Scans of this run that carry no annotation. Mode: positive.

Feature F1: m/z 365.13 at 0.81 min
MAJOR (above 25% of base peak):
365.14
MINOR (below 25%):
253.46, 304.29, 317.13, 325.87, 349.17

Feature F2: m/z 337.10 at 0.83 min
MAJOR (above 25% of base peak):
337.11
MINOR (below 25%):
134.94, 145.92, 152.13, 156.00, 169.67, 195.10, 223.13, 227.47, 233.09, 233.19, 269.11, 272.72, 293.89, 303.96, 326.90, 334.00, 335.21

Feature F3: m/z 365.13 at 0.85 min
MAJOR (above 25% of base peak):
365.14
MINOR (below 25%):
125.45, 200.40, 216.94, 266.92, 273.17, 283.86, 301.13, 309.80, 314.62, 315.18, 335.15, 343.17, 347.18, 349.85, 354.81, 365.24

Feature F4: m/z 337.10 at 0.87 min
MAJOR (above 25% of base peak):
232.09, 337.10
MINOR (below 25%):
79.71, 100.73, 223.10, 261.27, 261.74, 269.09, 275.13, 284.96, 332.23, 335.19, 335.27, 336.86, 337.24

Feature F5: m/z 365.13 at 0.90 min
MAJOR (above 25% of base peak):
183.01, 232.04, 365.14
MINOR (below 25%):
233.07, 234.54, 256.14, 258.93, 292.93, 292.96, 297.17, 305.24, 362.92

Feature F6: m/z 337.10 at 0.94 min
MAJOR (above 25% of base peak):
337.11
MINOR (below 25%):
140.99, 151.10, 180.73, 202.89, 224.20, 224.71, 225.75, 245.00, 270.29, 291.15, 294.23, 295.84, 317.16, 321.31, 329.50, 337.17, 337.40

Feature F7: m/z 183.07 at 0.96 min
MAJOR (above 25% of base peak):
88.69, 97.97, 108.03, 114.95, 123.05, 133.52, 140.98, 141.96, 143.96, 146.94, 159.98, 164.99, 183.07
MINOR (below 25%):
105.66, 143.31

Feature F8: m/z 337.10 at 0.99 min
MAJOR (above 25% of base peak):
263.01, 337.11
MINOR (below 25%):
114.30, 134.94, 168.94, 178.47, 198.14, 204.05, 204.08, 251.07, 262.95, 278.24, 299.13, 306.21, 309.35, 335.17, 337.15, 337.21

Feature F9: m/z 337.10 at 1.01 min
MAJOR (above 25% of base peak):
337.10
MINOR (below 25%):
82.87, 152.17, 169.04, 211.09, 216.85, 221.44, 226.11, 231.97, 263.01, 271.03, 283.34, 288.12, 298.86, 299.16, 318.37, 332.89, 335.18

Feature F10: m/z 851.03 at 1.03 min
MAJOR (above 25% of base peak):
137.38, 523.96, 607.46, 655.97, 676.00, 715.02, 724.94, 735.22, 808.00, 809.03, 833.17, 851.05
MINOR (below 25%):
171.72, 410.59, 577.40, 655.13, 739.24, 850.86

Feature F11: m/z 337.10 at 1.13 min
MAJOR (above 25% of base peak):
337.10
MINOR (below 25%):
105.07, 189.13, 200.68, 223.12, 225.07, 255.10, 261.74, 262.16, 303.30, 319.17, 319.29, 320.87, 331.58, 337.15, 337.23, 337.44

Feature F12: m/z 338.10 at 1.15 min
MAJOR (above 25% of base peak):
94.89, 148.00, 171.10, 181.10, 198.70, 202.58, 204.97, 248.59, 254.49, 257.25, 280.94, 286.92, 292.90, 293.10, 333.78, 338.11

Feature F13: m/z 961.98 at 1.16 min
MAJOR (above 25% of base peak):
959.98
MINOR (below 25%):
97.41, 105.71, 129.04, 279.13, 393.92, 413.26, 484.98, 593.85, 614.89, 678.93, 694.96, 768.77, 876.16, 921.99, 940.98, 958.02, 961.97

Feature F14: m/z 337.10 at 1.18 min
MAJOR (above 25% of base peak):
337.11
MINOR (below 25%):
95.09, 133.08, 134.34, 151.01, 151.10, 155.00, 156.91, 159.99, 198.85, 214.57, 243.17, 277.18, 291.93, 319.04, 329.46, 332.08, 337.28

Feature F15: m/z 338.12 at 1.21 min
MAJOR (above 25% of base peak):
137.74, 174.82, 285.23, 296.98, 336.20, 338.11
MINOR (below 25%):
138.46, 164.65, 167.92, 201.06, 230.78, 288.74, 338.49

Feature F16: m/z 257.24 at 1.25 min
MAJOR (above 25% of base peak):
95.85, 97.07, 108.69, 128.96, 135.12, 145.10, 170.02, 173.15, 175.07, 195.19, 199.15, 203.04, 213.08, 219.10, 237.19, 238.93, 239.15, 257.24

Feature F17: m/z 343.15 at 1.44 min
MAJOR (above 25% of base peak):
74.93, 93.89, 105.03, 151.01, 163.08, 204.16, 255.92, 280.93, 331.20, 343.18
MINOR (below 25%):
119.04, 206.74, 322.87

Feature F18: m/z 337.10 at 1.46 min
MAJOR (above 25% of base peak):
337.11
MINOR (below 25%):
151.09, 179.11, 189.80, 197.23, 211.00, 271.26, 285.93, 288.94, 305.69, 335.23, 337.05, 337.14

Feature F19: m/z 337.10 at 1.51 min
MAJOR (above 25% of base peak):
337.11
MINOR (below 25%):
94.60, 102.56, 153.08, 160.03, 165.81, 167.97, 177.19, 184.63, 185.95, 205.03, 224.85, 289.62, 306.19, 318.90, 335.18, 335.22, 337.18

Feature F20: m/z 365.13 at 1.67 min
MAJOR (above 25% of base peak):
365.13
MINOR (below 25%):
141.05, 169.58, 183.09, 218.90, 273.63, 283.14, 293.13, 306.37, 317.08, 317.41, 319.15, 326.01, 326.66, 332.84, 359.26, 365.02, 365.17

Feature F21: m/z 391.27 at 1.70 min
MAJOR (above 25% of base peak):
149.02, 167.04, 300.96, 303.14, 368.19
MINOR (below 25%):
149.19, 311.15, 331.90, 332.28, 334.57, 373.35

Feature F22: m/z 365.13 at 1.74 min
MAJOR (above 25% of base peak):
365.13
MINOR (below 25%):
131.35, 138.69, 168.92, 168.95, 169.03, 204.14, 225.92, 253.93, 296.44, 308.19, 314.40, 321.13, 339.21, 365.26

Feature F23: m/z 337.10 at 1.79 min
MAJOR (above 25% of base peak):
337.10
MINOR (below 25%):
116.96, 178.04, 191.06, 202.59, 246.93, 249.91, 253.90, 258.61, 272.88, 273.02, 289.93, 298.87, 302.88, 303.24, 330.96, 335.12, 337.04

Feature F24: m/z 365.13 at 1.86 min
MAJOR (above 25% of base peak):
365.13
MINOR (below 25%):
135.05, 162.86, 169.12, 180.07, 191.75, 205.13, 229.07, 251.21, 275.11, 295.45, 304.02, 319.04, 332.46, 341.23, 356.08, 362.23

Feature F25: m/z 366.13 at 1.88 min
MAJOR (above 25% of base peak):
88.12, 162.51, 262.02, 342.19, 366.14
MINOR (below 25%):
155.01, 211.25, 222.48, 254.00, 292.96, 298.84, 362.89, 365.76, 365.95

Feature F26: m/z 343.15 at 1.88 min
MAJOR (above 25% of base peak):
105.03, 163.08, 164.08, 203.07, 295.26, 296.04, 320.17, 323.28, 341.05, 341.18
MINOR (below 25%):
104.08, 106.79, 142.15, 162.80, 164.87, 242.96, 263.55, 331.19

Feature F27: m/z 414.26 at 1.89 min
MAJOR (above 25% of base peak):
106.46, 239.24, 242.06, 295.20, 323.24, 324.22, 342.62, 392.22, 401.53, 410.98, 414.26
MINOR (below 25%):
302.14

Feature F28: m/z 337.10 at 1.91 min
MAJOR (above 25% of base peak):
337.11
MINOR (below 25%):
126.10, 220.60, 231.09, 258.90, 259.62, 260.15, 277.21, 297.10, 321.86, 335.21, 337.34

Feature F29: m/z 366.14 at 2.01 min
MAJOR (above 25% of base peak):
152.27, 180.98, 243.09, 246.24, 271.10, 334.11, 366.14
MINOR (below 25%):
361.39

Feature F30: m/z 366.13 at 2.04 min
MAJOR (above 25% of base peak):
154.20, 180.76, 223.88, 227.08, 240.89, 263.78, 274.35, 311.07, 322.95, 325.15, 366.14, 366.15
MINOR (below 25%):
154.31, 222.48, 236.89

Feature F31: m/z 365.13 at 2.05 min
MAJOR (above 25% of base peak):
365.14
MINOR (below 25%):
192.07, 200.17, 203.04, 217.77, 239.24, 257.85, 263.32, 267.15, 278.40, 286.20, 291.95, 306.27, 309.22, 329.10, 351.86, 365.19, 365.22

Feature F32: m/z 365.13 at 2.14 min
MAJOR (above 25% of base peak):
365.13
MINOR (below 25%):
108.29, 183.61, 233.09, 236.81, 253.87, 255.06, 337.21, 360.17, 361.72, 364.94, 365.07, 365.18

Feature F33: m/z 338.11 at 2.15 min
MAJOR (above 25% of base peak):
127.08, 127.77, 148.01, 173.11, 191.13, 194.95, 233.30, 241.56, 259.29, 262.02, 290.04, 290.90, 307.58, 313.21, 321.29, 338.11, 338.23, 338.34

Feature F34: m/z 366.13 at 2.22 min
MAJOR (above 25% of base peak):
93.65, 105.03, 130.12, 366.14, 366.18
MINOR (below 25%):
175.13, 230.58, 246.08, 271.11, 283.09, 289.97, 304.38, 305.29, 318.19, 323.93, 331.20, 357.39, 365.85

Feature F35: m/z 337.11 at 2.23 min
MAJOR (above 25% of base peak):
337.10
MINOR (below 25%):
103.30, 140.91, 149.79, 180.36, 200.85, 232.33, 277.21, 290.98, 293.29, 294.93, 295.19, 299.24, 306.35, 309.02, 311.18, 326.29, 337.17

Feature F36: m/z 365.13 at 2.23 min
MAJOR (above 25% of base peak):
365.14
MINOR (below 25%):
84.26, 198.23, 253.07, 315.30, 321.17, 321.52, 323.22, 325.06, 328.99, 331.13, 349.17

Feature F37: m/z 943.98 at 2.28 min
MAJOR (above 25% of base peak):
943.99
MINOR (below 25%):
203.64, 426.91, 456.97, 486.93, 502.84, 552.44, 584.06, 590.77, 669.71, 682.73, 756.48, 829.75, 850.14, 876.25, 898.47, 944.12, 944.20

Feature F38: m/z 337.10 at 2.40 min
MAJOR (above 25% of base peak):
283.23, 337.10
MINOR (below 25%):
85.59, 214.14, 246.42, 254.10, 270.07, 294.90, 295.90, 311.19, 314.57, 316.31, 317.63, 331.74, 334.41, 335.22, 335.33, 337.19

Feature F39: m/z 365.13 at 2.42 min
MAJOR (above 25% of base peak):
365.14
MINOR (below 25%):
149.02, 160.89, 185.07, 258.99, 259.64, 262.38, 272.16, 279.91, 304.96, 315.93, 326.02, 341.99, 354.64, 361.13, 363.24, 363.28, 365.50

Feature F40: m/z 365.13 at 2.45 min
MAJOR (above 25% of base peak):
365.13
MINOR (below 25%):
91.80, 132.89, 204.86, 284.43, 298.55, 301.09, 304.33, 307.27, 323.23, 337.08, 341.17, 347.88, 364.98

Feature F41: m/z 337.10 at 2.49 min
MAJOR (above 25% of base peak):
337.10
MINOR (below 25%):
88.14, 95.09, 131.00, 151.10, 161.01, 161.92, 254.40, 285.96, 291.09, 318.07, 319.28, 321.28, 321.94, 324.45, 329.66, 335.19, 337.20

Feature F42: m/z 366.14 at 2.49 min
MAJOR (above 25% of base peak):
210.90, 214.30, 216.96, 245.07, 286.05, 366.14
MINOR (below 25%):
147.27, 186.98, 273.02, 365.93, 366.24

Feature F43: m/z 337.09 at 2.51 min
MAJOR (above 25% of base peak):
337.11
MINOR (below 25%):
90.37, 163.02, 187.13, 204.53, 225.10, 235.07, 239.02, 242.47, 242.59, 257.24, 265.02, 277.90, 281.30, 302.94, 335.11, 335.21, 337.14

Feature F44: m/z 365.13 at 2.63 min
MAJOR (above 25% of base peak):
365.14
MINOR (below 25%):
84.94, 145.61, 147.12, 168.92, 199.96, 241.01, 243.10, 251.13, 289.32, 320.26, 336.87, 337.84, 359.24, 360.87, 362.63, 363.09, 363.23

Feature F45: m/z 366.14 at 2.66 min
MAJOR (above 25% of base peak):
123.45, 149.56, 154.83, 203.06, 225.58, 288.48, 293.18, 317.21, 320.18, 331.87, 340.70, 342.20, 348.27, 364.18, 365.95, 366.14, 366.18, 366.23

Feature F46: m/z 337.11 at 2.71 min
MAJOR (above 25% of base peak):
139.11, 140.97, 294.73, 295.19, 335.20, 337.11, 337.19
MINOR (below 25%):
98.42, 115.01, 160.81, 170.15, 172.59, 246.99, 316.91, 333.71, 335.22, 336.72, 337.04

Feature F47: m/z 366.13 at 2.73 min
MAJOR (above 25% of base peak):
137.68, 177.21, 245.01, 267.11, 299.02, 319.54, 324.97, 333.39, 366.15
MINOR (below 25%):
144.18, 183.24, 231.02, 234.14, 260.95, 321.05, 325.06, 341.23, 366.40

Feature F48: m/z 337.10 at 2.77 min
MAJOR (above 25% of base peak):
337.10
MINOR (below 25%):
97.75, 109.89, 142.95, 173.40, 182.89, 185.17, 231.06, 248.98, 254.88, 271.59, 289.94, 290.89, 301.08, 317.04, 317.99, 322.09, 335.18

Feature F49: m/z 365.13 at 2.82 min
MAJOR (above 25% of base peak):
365.13
MINOR (below 25%):
110.73, 134.50, 172.12, 210.66, 215.10, 240.00, 241.47, 243.10, 260.38, 264.30, 300.16, 300.92, 301.15, 304.26, 324.85, 340.96, 363.26

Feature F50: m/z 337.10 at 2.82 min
MAJOR (above 25% of base peak):
337.11
MINOR (below 25%):
90.94, 100.08, 256.87, 258.89, 261.18, 264.58, 286.01, 296.15, 307.97, 317.20, 335.18, 337.16, 337.36

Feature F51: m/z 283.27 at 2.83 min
MAJOR (above 25% of base peak):
151.12, 161.00, 169.07, 201.02, 219.18, 226.69, 241.24, 244.98, 257.13, 281.21

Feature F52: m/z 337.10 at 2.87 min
MAJOR (above 25% of base peak):
337.10
MINOR (below 25%):
102.30, 126.76, 133.16, 156.89, 201.10, 209.86, 212.44, 219.65, 222.88, 246.11, 251.97, 264.45, 277.10, 294.96, 300.89, 324.45, 331.45

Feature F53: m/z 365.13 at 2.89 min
MAJOR (above 25% of base peak):
365.14
MINOR (below 25%):
84.51, 113.10, 136.04, 139.22, 180.14, 243.10, 249.73, 333.00, 336.94, 338.85, 341.24, 356.14, 361.16, 364.83, 365.05, 365.25

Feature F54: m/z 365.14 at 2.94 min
MAJOR (above 25% of base peak):
365.14
MINOR (below 25%):
130.08, 188.52, 234.81, 237.11, 263.02, 267.50, 299.45, 307.23, 320.57, 323.08, 345.84, 348.56, 365.44

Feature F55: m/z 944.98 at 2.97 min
MAJOR (above 25% of base peak):
109.30, 335.02, 482.55, 498.76, 598.06, 945.00
MINOR (below 25%):
168.05, 366.13, 652.74, 719.59, 770.83, 824.68, 835.76, 854.97, 903.14, 933.49, 941.49, 944.58

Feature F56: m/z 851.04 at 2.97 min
MAJOR (above 25% of base peak):
80.91, 149.94, 228.91, 285.06, 384.93, 432.93, 471.96, 480.01, 641.98, 645.64, 675.99, 711.06, 756.34, 760.63, 808.00, 808.07, 808.99, 851.04

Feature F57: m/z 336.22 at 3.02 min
MAJOR (above 25% of base peak):
94.63, 113.34, 172.59, 194.02, 209.08, 235.40, 251.13, 274.33, 336.32

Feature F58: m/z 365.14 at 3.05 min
MAJOR (above 25% of base peak):
365.14
MINOR (below 25%):
74.84, 105.04, 111.05, 126.94, 143.99, 181.12, 189.01, 252.10, 253.07, 263.24, 274.95, 303.07, 303.13, 305.45, 306.58, 331.56, 365.20

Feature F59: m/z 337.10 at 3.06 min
MAJOR (above 25% of base peak):
337.10
MINOR (below 25%):
151.28, 158.97, 171.54, 205.59, 207.92, 209.91, 211.02, 221.09, 227.53, 249.85, 279.01, 321.21, 334.31, 334.56, 336.72, 337.23, 337.42

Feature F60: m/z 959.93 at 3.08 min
MAJOR (above 25% of base peak):
216.95, 307.20, 313.91, 317.26, 358.92, 397.90, 453.97, 489.94, 671.55, 713.94, 874.30, 901.72, 949.13, 957.97, 958.01, 959.96
MINOR (below 25%):
545.10, 693.96

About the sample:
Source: Homo sapiens
MS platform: maXis
Material: skin swab
Dataset: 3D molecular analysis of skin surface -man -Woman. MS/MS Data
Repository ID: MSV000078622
